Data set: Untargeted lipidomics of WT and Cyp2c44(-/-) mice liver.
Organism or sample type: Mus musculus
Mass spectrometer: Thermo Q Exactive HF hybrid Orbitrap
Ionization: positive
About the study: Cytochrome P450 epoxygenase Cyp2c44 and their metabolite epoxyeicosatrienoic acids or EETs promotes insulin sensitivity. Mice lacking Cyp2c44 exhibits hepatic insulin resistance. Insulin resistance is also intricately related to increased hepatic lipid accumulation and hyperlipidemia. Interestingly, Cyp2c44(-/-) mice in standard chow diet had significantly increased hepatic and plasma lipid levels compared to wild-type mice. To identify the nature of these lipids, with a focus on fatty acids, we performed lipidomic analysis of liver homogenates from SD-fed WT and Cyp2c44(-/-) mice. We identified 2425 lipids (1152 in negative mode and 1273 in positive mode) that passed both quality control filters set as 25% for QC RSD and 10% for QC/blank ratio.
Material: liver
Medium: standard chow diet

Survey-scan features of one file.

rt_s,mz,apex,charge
556,952.7603,3.3e6,1
556,922.7705,3.1e6,1
556,628.5517,3.1e6,1
556,745.6242,3.1e6,-
556,756.6154,2.6e6,1
556,859.7268,2.0e6,-
556,948.7854,1.9e6,-
556,766.6577,1.9e6,-
556,811.6055,1.8e6,-
556,1278.3306,1.7e6,1
556,978.7738,1.7e6,1
556,1071.8106,1.6e6,1
556,776.7881,1.5e6,1
556,591.5338,1.3e6,-
556,1014.7970,1.1e6,1
556,987.7784,1.0e6,-
556,906.2606,8.6e6,1
556,791.6870,6.8e6,-
556,600.5563,2.3e6,1
556,718.5992,2.3e6,-
556,692.5815,1.4e6,-
557,961.7691,1.6e6,-
557,789.6173,1.3e6,-
558,846.7046,8.9e6,1
558,894.6956,7.4e6,1
558,200.4172,7.4e6,2
558,200.4232,5.6e6,2
558,200.6678,3.8e6,-
558,200.6738,2.8e6,-
558,831.7019,2.3e6,-
558,1021.7930,1.5e6,1
558,736.7572,1.2e6,-
558,823.6704,1.2e6,-
559,666.6380,8.6e6,1
559,758.6078,4.6e6,-
559,716.6193,4.2e6,1
559,830.7091,3.6e6,-
559,810.6380,1.5e6,-
559,660.6303,1.2e6,-
560,640.6228,1.0e7,1
